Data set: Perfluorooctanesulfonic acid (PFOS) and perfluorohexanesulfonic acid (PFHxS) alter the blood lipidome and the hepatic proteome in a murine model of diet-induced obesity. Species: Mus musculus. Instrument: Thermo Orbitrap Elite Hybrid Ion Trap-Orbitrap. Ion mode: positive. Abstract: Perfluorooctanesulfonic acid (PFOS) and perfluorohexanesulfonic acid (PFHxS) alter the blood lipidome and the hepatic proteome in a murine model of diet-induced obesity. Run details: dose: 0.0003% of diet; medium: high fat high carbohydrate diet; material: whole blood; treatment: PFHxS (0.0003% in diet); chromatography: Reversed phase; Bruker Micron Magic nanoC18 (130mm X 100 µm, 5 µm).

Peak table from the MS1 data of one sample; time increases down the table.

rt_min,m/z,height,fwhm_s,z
43.54,579.533,3.9e3,25,-
43.54,625.517,3.4e3,27,-
43.54,1075.304,3.4e3,29,1
43.54,1150.323,2.6e3,95,-
43.54,354.709,2.2e3,56,-
43.54,432.395,2.1e3,38,-
43.59,760.199,1.4e4,63,-
43.59,453.218,5.4e3,19,-
43.59,355.440,4.5e3,23,-
43.59,593.567,3.6e3,37,-
43.59,354.704,3.4e3,42,-
43.59,604.157,3.2e3,92,-
43.59,759.484,3.1e3,15,-
43.59,641.069,3.0e3,61,-
43.59,507.065,3.0e3,51,-
43.59,402.358,3.0e3,22,-
43.59,531.101,2.9e3,71,-
43.59,354.543,2.8e3,51,-
43.59,355.428,2.7e3,113,-
43.59,610.985,2.7e3,114,-
43.59,478.997,2.5e3,98,-
43.59,983.256,2.5e3,90,-
43.59,854.247,2.4e3,25,-
43.59,354.581,2.3e3,28,-
43.59,429.440,2.0e3,23,-
43.59,550.627,1.9e3,36,-
43.59,355.485,1.8e3,27,-
43.59,765.490,1.8e3,22,-
43.59,414.057,1.7e3,28,-
43.66,355.333,2.7e3,35,-
43.66,354.589,2.3e3,31,-
43.72,355.341,2.5e3,26,-
43.72,354.624,2.4e3,38,-
43.79,453.140,8.6e3,39,-
43.86,539.241,5.3e3,21,-
43.86,546.096,4.6e3,39,-
43.86,483.367,3.8e3,38,-
43.86,523.359,3.0e3,29,-
43.86,354.663,3.0e3,50,-
43.86,363.344,3.0e3,39,-
43.86,355.526,2.9e3,59,-
43.86,763.517,2.7e3,43,-
43.86,513.142,2.6e3,41,-
43.86,499.360,2.5e3,27,-
43.86,355.510,2.5e3,39,-
43.86,675.464,2.2e3,27,-
43.86,563.145,2.1e3,27,-
43.86,366.323,1.9e3,22,-
43.86,930.490,1.5e3,28,-
43.93,543.385,2.8e3,19,-
43.93,840.440,2.5e3,27,-
43.93,631.439,1.9e3,22,-
43.93,851.570,1.8e3,32,-
44.00,355.354,2.0e3,30,-
44.00,411.097,2.0e3,79,-
44.06,545.096,1.1e4,39,-
44.06,355.533,3.0e3,14,-
44.06,619.134,2.6e3,28,-
44.10,601.308,1.1e4,28,-
44.10,567.269,2.5e3,17,-
44.10,538.143,2.5e3,27,-
44.10,355.563,2.4e3,51,-
44.10,639.142,2.2e3,43,-
44.10,617.116,2.2e3,18,-
44.10,354.655,2.2e3,40,-
44.10,677.175,2.1e3,50,-
44.10,754.174,2.0e3,43,-
44.10,1008.239,1.9e3,52,-
44.10,1409.362,1.8e3,27,-
44.10,605.154,1.8e3,26,-
44.16,383.101,3.0e3,39,-
44.22,419.031,1.3e4,214,1
44.22,483.132,1.2e4,26,1
44.22,569.401,9.3e3,22,1
44.22,789.532,6.3e3,14,-
44.22,745.505,5.3e3,17,-
44.22,354.739,5.1e3,31,-
44.22,701.479,4.8e3,19,1
44.22,355.418,4.6e3,34,-
44.22,833.557,4.2e3,17,-
44.22,433.065,4.1e3,35,-
44.22,354.348,3.8e3,17,-
44.22,355.399,3.7e3,27,-
44.22,355.598,3.4e3,55,-
44.22,354.716,3.3e3,81,-
44.22,859.164,3.1e3,43,-
44.22,354.722,3.0e3,32,-
44.22,778.229,2.6e3,90,-
44.22,927.267,2.5e3,98,-
44.22,719.491,2.4e3,30,-
44.22,614.431,2.4e3,33,-
44.22,658.457,2.4e3,40,-
44.22,729.140,2.3e3,93,-
44.22,526.379,2.2e3,16,-
44.22,355.409,2.1e3,24,-
44.22,581.084,1.9e3,43,-
44.22,803.158,1.9e3,30,-
44.22,821.207,1.9e3,65,-
44.22,778.210,1.9e3,22,-
44.22,647.183,1.7e3,28,-
